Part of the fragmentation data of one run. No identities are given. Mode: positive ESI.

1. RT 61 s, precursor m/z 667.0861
     Mass      Int.
  623.030       228
  622.032       999
  540.007       138

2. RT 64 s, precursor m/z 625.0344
     Mass      Int.
  623.032       208
  622.029       999
  558.018        44
  540.007       145
  477.987        53

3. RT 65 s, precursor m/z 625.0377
     Mass      Int.
  623.032       225
  622.030       999
  540.008       136
  477.988        53

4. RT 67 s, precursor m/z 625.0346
     Mass      Int.
  623.032       224
  622.027       999
  540.006       126
  477.987        60

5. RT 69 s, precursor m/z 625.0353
     Mass      Int.
  623.032       236
  622.029       999
  558.017        58
  540.006       153
  477.988        74

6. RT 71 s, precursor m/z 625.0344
     Mass      Int.
  623.032       263
  622.030       999
  558.023        48
  540.007       147
  477.988        57

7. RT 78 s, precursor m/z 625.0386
     Mass      Int.
  623.033       230
  622.031       999
  558.017        42
  541.006        45
  540.008       175
  477.987        65
  475.994        41
  393.970        41

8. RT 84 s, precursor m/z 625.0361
     Mass      Int.
  623.029       228
  622.025       999
  558.011        49
  540.002       160
  477.986        66
  475.990        42
  455.984        47
  393.971        44

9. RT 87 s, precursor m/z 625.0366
     Mass      Int.
  623.033       255
  622.030       999
  558.018        58
  540.006       151
  477.989        69

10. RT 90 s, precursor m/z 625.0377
     Mass      Int.
  623.029       252
  622.026       999
  558.013        47
  540.004       135
  477.988        59

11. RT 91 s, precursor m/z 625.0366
     Mass      Int.
  623.033       268
  622.031       999
  558.018        44
  540.007       165
  477.990        69
  393.972        41

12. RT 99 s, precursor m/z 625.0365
     Mass      Int.
  623.029       238
  622.028       999
  558.015        67
  540.005       200
  477.989        76
  393.967        47

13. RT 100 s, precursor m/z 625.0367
     Mass      Int.
  623.033       226
  622.030       999
  540.007       129
  477.989        52

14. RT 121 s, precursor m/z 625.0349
     Mass      Int.
  623.037       237
  622.030       999
  558.019        51
  540.007       161
  477.989        66
  475.993        41
  455.988        41
  393.971        50

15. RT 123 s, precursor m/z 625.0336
     Mass      Int.
  623.031       242
  622.030       999
  558.017        57
  540.005       156
  477.992        66

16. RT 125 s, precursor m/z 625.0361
     Mass      Int.
  623.033       283
  622.030       999
  558.017        44
  540.007       170
  477.989        57

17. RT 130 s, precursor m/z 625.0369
     Mass      Int.
  623.034       260
  622.030       999
  558.018        43
  540.008       105
  477.987        54

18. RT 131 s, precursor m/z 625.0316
     Mass      Int.
  623.033       247
  622.030       999
  558.017        55
  540.006       119
  477.989        48

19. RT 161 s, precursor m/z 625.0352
     Mass      Int.
  623.031       229
  622.028       999
  540.005       132
  477.990        60

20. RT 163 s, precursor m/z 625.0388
     Mass      Int.
  623.033       231
  622.029       999
  558.016        50
  540.009       135
  477.990        47

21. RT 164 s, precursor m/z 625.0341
     Mass      Int.
  623.032       243
  622.029       999
  558.015        43
  540.006       119
  477.988        64

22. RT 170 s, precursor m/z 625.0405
     Mass      Int.
  623.035       289
  622.032       999
  558.016        53
  540.008       132
  477.988        59

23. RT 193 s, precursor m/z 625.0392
     Mass      Int.
  623.032       234
  622.029       999
  558.018        66
  540.008       157
  477.990        82

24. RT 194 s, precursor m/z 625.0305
     Mass      Int.
  623.031       251
  622.027       999
  558.014        48
  540.006       125
  477.988        56

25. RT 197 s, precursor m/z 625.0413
     Mass      Int.
  623.032       263
  622.029       999
  558.015        51
  540.005       134
  477.988        55
  393.972        42

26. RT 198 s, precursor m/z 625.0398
     Mass      Int.
  623.033       242
  622.030       999
  540.006       122
  477.990        56

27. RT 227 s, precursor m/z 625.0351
     Mass      Int.
  623.035       232
  622.031       999
  558.016        45
  540.008       134
  477.991        70
  475.993        41

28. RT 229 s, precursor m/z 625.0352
     Mass      Int.
  623.033       244
  622.029       999
  540.006       135
  477.987        52

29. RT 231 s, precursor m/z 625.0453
     Mass      Int.
  623.033       277
  622.029       999
  558.019        40
  540.004       136
  477.990        55

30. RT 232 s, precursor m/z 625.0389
     Mass      Int.
  623.034       249
  622.030       999
  558.019        46
  540.005       143
  477.991        63

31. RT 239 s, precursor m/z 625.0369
     Mass      Int.
  623.037       236
  622.040       999
  558.025        62
  540.005       151
  478.000        53
  393.966        46

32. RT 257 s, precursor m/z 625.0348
     Mass      Int.
  623.031       225
  622.029       999
  558.017        48
  540.005       154
  477.993        71

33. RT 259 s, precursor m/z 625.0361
     Mass      Int.
  623.031       220
  622.028       999
  540.007       127
  477.989        68
  393.969        44

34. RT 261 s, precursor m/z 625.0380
     Mass      Int.
  623.033       247
  622.030       999
  558.019        49
  540.006       133
  477.990        55

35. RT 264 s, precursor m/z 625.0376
     Mass      Int.
  623.033       222
  622.029       999
  558.020        48
  540.006       114
  477.988        49

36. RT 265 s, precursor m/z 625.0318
     Mass      Int.
  623.031       270
  622.028       999
  558.013        48
  540.004       137
  477.990        52

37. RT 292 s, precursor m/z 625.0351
     Mass      Int.
  623.033       227
  622.030       999
  558.017        46
  540.006       146
  477.990        55

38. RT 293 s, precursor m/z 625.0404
     Mass      Int.
  623.032       289
  622.030       999
  540.009       143
  477.990        61

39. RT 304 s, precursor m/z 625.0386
     Mass      Int.
  623.032       243
  622.029       999
  558.013        45
  540.005       129
  477.987        69

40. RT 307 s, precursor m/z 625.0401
     Mass      Int.
  623.033       253
  622.029       999
  558.019        53
  540.007       125
  477.992        60
  475.993        41
  455.987        41

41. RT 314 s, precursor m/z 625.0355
     Mass      Int.
  623.032       247
  622.030       999
  558.017        45
  540.007       170
  477.989        60
  393.971        42

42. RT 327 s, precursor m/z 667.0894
     Mass      Int.
  623.031       135
  622.031       999
  621.944        77
  540.014       113
  419.017        65
  407.880        65
  357.225        57
  304.938        55
  211.070        61
  175.971        75

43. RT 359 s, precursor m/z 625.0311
     Mass      Int.
  623.031       270
  622.027       999
  558.016        46
  540.005       149
  477.990        62

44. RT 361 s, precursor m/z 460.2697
     Mass      Int.
  281.124        50
  255.005        48
  247.082        54
  233.031        47
  147.064        43
  135.082       392
  120.085        47
  119.086       999
  112.051        45
  111.041        46
  108.090        48
  107.084       303

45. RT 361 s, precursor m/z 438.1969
     Mass      Int.
  438.197       999
  397.895       290
  325.163       250
  303.122       443
  268.979       262

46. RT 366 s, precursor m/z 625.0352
     Mass      Int.
  623.031       220
  622.029       999
  540.005       111
  477.984        50

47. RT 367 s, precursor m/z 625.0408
     Mass      Int.
  623.032       289
  622.029       999
  558.018        49
  540.008       150
  477.989        52

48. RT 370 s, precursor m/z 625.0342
     Mass      Int.
  623.033       253
  622.029       999
  540.006       126
  477.989        49

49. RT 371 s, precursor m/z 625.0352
     Mass      Int.
  623.033       282
  622.030       999
  558.018        45
  540.008       121
  477.990        75

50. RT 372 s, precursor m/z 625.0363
     Mass      Int.
  623.034       225
  622.030       999
  558.016        46
  540.005       142
  477.988        62

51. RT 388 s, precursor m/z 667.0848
     Mass      Int.
  623.025       168
  622.034       999
  621.555        58
  558.996        53
  558.012        70
  540.016       108
  354.941        80
  339.217        52
  333.170        75
  184.070        76
  151.996        68

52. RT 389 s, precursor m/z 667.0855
     Mass      Int.
  624.020        54
  623.028       116
  622.030       999
  621.919        57
  539.999        62
  363.961        60
  331.958        59
  320.980        57
  271.976        58
  271.004        62
  184.073       102

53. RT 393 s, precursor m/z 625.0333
     Mass      Int.
  623.030       252
  622.029       999
  558.013        45
  540.004       153
  477.988        62

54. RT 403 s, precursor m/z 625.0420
     Mass      Int.
  623.031       295
  622.029       999
  540.006       150
  477.992        58
  475.996        40

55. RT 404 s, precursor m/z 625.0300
     Mass      Int.
  623.033       276
  622.029       999
  558.017        46
  541.006        45
  540.007       160
  477.989        52
  455.984        43
  393.968        47

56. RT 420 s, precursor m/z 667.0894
     Mass      Int.
  624.027        54
  623.031       121
  622.032       999
  621.932       102
  540.036        73
  539.940        55
  413.965        56
  362.867        65
  184.075       152
  183.015        76

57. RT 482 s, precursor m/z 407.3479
     Mass      Int.
  339.204        56
  266.260        55
  265.267        83
  264.264       255
  220.886        54
  199.026        48
  185.074       140
  185.005        49
  184.074       999
  149.125        69
  123.118        46
   91.054        51
   82.064        46

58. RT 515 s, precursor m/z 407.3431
     Mass      Int.
  405.319        41
  265.272       118
  264.267       221
  201.005        46
  185.067        58
  184.073       999
  124.999        64
  104.110        46
   87.096        44
   82.065        41

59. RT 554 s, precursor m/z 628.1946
     Mass      Int.
  371.098       139
  359.030       321
  357.068       192
  356.068       477
  355.073       999
  299.063       484
  287.002       149
  286.015       293
  285.008       485
  281.054       183
  266.999       198
  225.041       399
  224.066       190
  223.064       612

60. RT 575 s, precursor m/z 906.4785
     Mass      Int.
  904.476       149
  883.480       127
  628.532       165
  627.527       145
  613.272       105
  575.499        97
  341.308        92
  307.979       102
  305.976       999
  283.997       497
  283.959       131
  269.005       149
  267.997       395
  184.073       179

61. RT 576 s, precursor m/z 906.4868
     Mass      Int.
  904.466        95
  629.531        90
  627.534       243
  341.307       167
  322.009       117
  307.986        94
  306.980       198
  305.980       999
  303.981        93
  284.989       134
  283.998       369
  283.022       131
  268.001       405
  184.071       226

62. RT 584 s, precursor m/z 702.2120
     Mass      Int.
  429.081       190
  371.103       272
  360.028       167
  359.027       528
  357.067       150
  356.069       292
  355.071       999
  341.013       166
  299.059       499
  297.082       154
  285.008       365
  225.046       220
  223.063       478
  184.071       639

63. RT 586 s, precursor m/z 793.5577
     Mass      Int.
  652.536       238
  651.536       385
  650.534        55
  341.303       129
  185.077        63
  184.073       999
  173.092        46
  169.095        55
  164.011        48
  161.137        59
  155.059        41
  137.137        46
  117.070        55

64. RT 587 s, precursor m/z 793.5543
     Mass      Int.
  748.427        55
  653.545        79
  652.545       138
  651.534       201
  606.544        47
  341.300        81
  267.267        83
  197.130        56
  186.081        66
  185.081        72
  184.072       999
  164.008        75
  145.108        46
  120.969        48

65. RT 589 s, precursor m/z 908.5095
     Mass      Int.
  908.505       196
  905.459       145
  649.540        85
  629.538       169
  627.538       138
  603.528        80
  323.011        83
  306.981       227
  305.980       999
  289.983       186
  285.005       101
  283.996       361
  268.001       280
  267.001       258

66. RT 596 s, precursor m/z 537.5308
     Mass      Int.
  397.803        58
  337.801        53
  310.302        53
  300.312        74
  299.308        72
  283.291       192
  283.267        92
  282.277       999
  281.294       168
  213.067        63
  194.114        53
  185.058        62

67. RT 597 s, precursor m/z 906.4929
     Mass      Int.
  904.466       122
  627.528       119
  584.245        89
  478.329        93
  341.300       100
  322.021        81
  306.982       136
  305.980       999
  284.995       175
  283.994       585
  283.015        79
  268.005       233
  184.072       205
  104.104        77

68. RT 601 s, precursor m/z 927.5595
     Mass      Int.
  758.586       110
  562.259       103
  447.105       106
  429.084       121
  372.088        93
  371.104       183
  356.066       130
  355.070       268
  324.996       140
  305.986       194
  283.996       285
  268.006       271
  223.066        91
  184.073       999

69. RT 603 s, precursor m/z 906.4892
     Mass      Int.
  906.499       135
  904.513       114
  904.467        98
  629.538       148
  628.531        74
  627.537       134
  603.264        86
  307.978       136
  305.980       999
  283.997       322
  268.004       322
  241.107        75
  184.071       114
  104.110        79

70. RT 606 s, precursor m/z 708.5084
     Mass      Int.
  708.510       154
  665.457       127
  664.451       360
  663.452       999
  608.391       224
  607.390       571
  552.331       280
  551.328       790
  496.269       250
  495.263       775
  495.214        85
  439.205       108
  185.079       105
  184.072       400

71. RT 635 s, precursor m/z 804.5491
     Mass      Int.
  745.474        81
  622.492        78
  621.490       142
  185.077       124
  184.073       999
  146.981       302
   86.098        81

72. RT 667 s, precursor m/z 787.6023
     Mass      Int.
  787.609        84
  784.574        51
  385.899        42
  185.077        72
  184.072       999
  184.043       105
  124.084        47

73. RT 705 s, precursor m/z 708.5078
     Mass      Int.
  664.475       128
  664.441       162
  663.459       237
  663.369       104
  609.401        77
  608.386       399
  607.387       668
  553.338       158
  552.331       148
  551.324       999
  497.302        81
  497.273       119
  496.271       255
  495.268       849

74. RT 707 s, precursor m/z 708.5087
     Mass      Int.
  665.463        77
  664.464       193
  663.451       297
  609.397        89
  608.390       246
  607.393       823
  553.336        96
  552.327       382
  552.261        52
  551.327       960
  497.269        97
  496.264       205
  495.266       999
  439.201       121

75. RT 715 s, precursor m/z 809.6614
     Mass      Int.
  809.673       120
  623.480        62
  607.554        56
  540.783        57
  268.268        60
  235.031        55
  206.016        64
  185.071        99
  184.075       999
  146.982       309

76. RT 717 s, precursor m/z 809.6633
     Mass      Int.
  626.581        42
  625.513        40
  602.517        61
  491.725        44
  430.680        52
  263.155        45
  184.074       999
  146.977       131
   86.093        42

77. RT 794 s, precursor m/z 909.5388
     Mass      Int.
  909.530       135
  838.676        65
  780.545        65
  649.502       246
  627.554        51
  513.823        56
  430.921       138
  362.923        75
  305.982        93
  284.017        82
  283.019       999
  282.972       158
  226.955        69
  203.177        56

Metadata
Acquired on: maXis
Run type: blank
Study: Antibiotic Mice Liver data
